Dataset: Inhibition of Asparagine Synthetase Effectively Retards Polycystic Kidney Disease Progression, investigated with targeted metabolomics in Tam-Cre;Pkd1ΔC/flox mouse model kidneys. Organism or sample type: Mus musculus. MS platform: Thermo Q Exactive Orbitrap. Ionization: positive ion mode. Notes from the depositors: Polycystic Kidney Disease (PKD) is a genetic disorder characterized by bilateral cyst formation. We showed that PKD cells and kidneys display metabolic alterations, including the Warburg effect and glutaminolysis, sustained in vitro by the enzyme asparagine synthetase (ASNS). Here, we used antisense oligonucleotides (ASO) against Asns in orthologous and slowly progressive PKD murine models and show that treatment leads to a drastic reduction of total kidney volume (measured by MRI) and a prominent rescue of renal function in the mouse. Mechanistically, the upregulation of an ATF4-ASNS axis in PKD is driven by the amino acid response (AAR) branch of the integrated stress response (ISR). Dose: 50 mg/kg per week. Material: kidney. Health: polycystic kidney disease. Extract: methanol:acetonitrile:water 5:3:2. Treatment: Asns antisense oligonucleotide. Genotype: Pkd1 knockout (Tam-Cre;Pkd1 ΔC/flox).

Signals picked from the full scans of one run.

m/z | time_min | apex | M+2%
245.077 | 0.88 | 1.0e5 | -
175.090 | 0.88 | 9.7e4 | -
318.120 | 0.88 | 9.6e4 | -
261.144 | 0.88 | 9.3e4 | -
319.066 | 0.88 | 9.3e4 | -
213.123 | 0.88 | 8.8e4 | -
168.065 | 0.88 | 8.8e4 | -
285.985 | 0.88 | 8.7e4 | -
289.151 | 0.88 | 8.5e4 | -
140.034 | 0.88 | 8.4e4 | -
219.134 | 0.88 | 8.3e4 | -
159.076 | 0.88 | 8.2e4 | -
198.037 | 0.88 | 8.1e4 | -
157.021 | 0.88 | 7.8e4 | -
407.031 | 0.88 | 7.4e4 | -
262.129 | 0.88 | 7.1e4 | -
247.129 | 0.88 | 6.7e4 | -
269.088 | 0.88 | 2.6e5 | -
261.058 | 0.88 | 1.7e5 | -
277.085 | 0.88 | 1.3e5 | -
174.076 | 0.88 | 1.3e5 | -
229.118 | 0.88 | 1.2e5 | -
205.064 | 0.88 | 9.5e4 | -
284.099 | 0.88 | 8.2e4 | -
190.071 | 0.89 | 2.5e5 | -
264.054 | 0.89 | 1.4e5 | -
176.092 | 0.89 | 1.3e5 | -
212.053 | 0.89 | 1.0e5 | -
203.103 | 0.89 | 7.8e4 | -
113.060 | 0.89 | 6.9e4 | -
86.097 | 0.89 | 1.3e6 | -
214.004 | 0.90 | 1.2e5 | -
170.982 | 0.91 | 1.4e5 | -
90.008 | 0.91 | 9.5e4 | -
99.512 | 0.91 | 1.4e6 | -
111.020 | 0.91 | 9.6e5 | -
100.011 | 0.91 | 6.4e5 | -
126.972 | 0.91 | 1.6e5 | -
188.055 | 0.92 | 1.7e5 | -
170.045 | 0.92 | 1.5e5 | -
210.037 | 0.92 | 8.3e4 | -
99.014 | 0.92 | 2.1e5 | -
534.327 | 0.92 | 6.7e4 | -
110.522 | 0.93 | 7.4e4 | -
90.008 | 0.93 | 6.9e4 | -
89.507 | 0.94 | 1.6e6 | -
131.082 | 0.94 | 6.7e4 | -
176.038 | 0.94 | 1.8e5 | -
144.982 | 0.94 | 9.4e4 | -
142.966 | 0.95 | 1.1e5 | -
344.215 | 0.95 | 6.7e4 | -
153.066 | 0.96 | 9.4e5 | -
90.008 | 0.96 | 8.4e4 | -
90.507 | 0.98 | 2.6e5 | -
99.512 | 0.98 | 1.5e6 | -
262.038 | 1.00 | 1.6e5 | -
110.522 | 1.00 | 7.9e4 | -
99.014 | 1.01 | 2.1e5 | -
369.351 | 1.01 | 7.5e4 | -
110.522 | 1.01 | 7.5e4 | -
464.081 | 1.03 | 1.6e5 | -
302.172 | 1.03 | 1.5e5 | -
90.008 | 1.03 | 8.3e4 | -
162.058 | 1.03 | 2.2e5 | -
81.521 | 1.03 | 4.0e5 | -
612.128 | 1.04 | 8.0e5 | 7
469.106 | 1.04 | 1.2e5 | -
90.008 | 1.04 | 9.5e4 | -
594.117 | 1.04 | 7.9e4 | -
160.108 | 1.04 | 7.5e4 | -
188.092 | 1.04 | 6.6e4 | -
99.512 | 1.04 | 1.5e6 | -
173.078 | 1.04 | 8.1e4 | -
271.092 | 1.04 | 6.8e4 | -
218.139 | 1.05 | 2.2e5 | -
153.066 | 1.06 | 1.3e6 | -
154.050 | 1.06 | 2.0e5 | -
655.170 | 1.06 | 1.9e5 | -
328.088 | 1.06 | 1.0e5 | -
217.118 | 1.07 | 1.6e5 | -
221.092 | 1.07 | 1.0e5 | -
154.069 | 1.07 | 1.0e5 | -
184.060 | 1.07 | 3.8e5 | -
232.980 | 1.07 | 1.6e5 | -
289.049 | 1.09 | 1.7e5 | -
285.156 | 1.10 | 7.7e4 | -
99.512 | 1.11 | 1.5e6 | -
215.048 | 1.11 | 2.6e5 | -
190.017 | 1.12 | 2.0e5 | -
298.115 | 1.12 | 1.8e5 | -
110.522 | 1.13 | 9.9e4 | -
143.040 | 1.13 | 9.2e4 | -
236.947 | 1.13 | 6.7e4 | -
94.045 | 1.15 | 1.8e5 | -
110.060 | 1.15 | 7.9e4 | -
234.947 | 1.15 | 1.4e5 | -
90.009 | 1.15 | 1.0e5 | -
99.014 | 1.16 | 2.2e5 | -
110.542 | 1.16 | 6.9e4 | -
102.034 | 1.16 | 2.8e5 | -
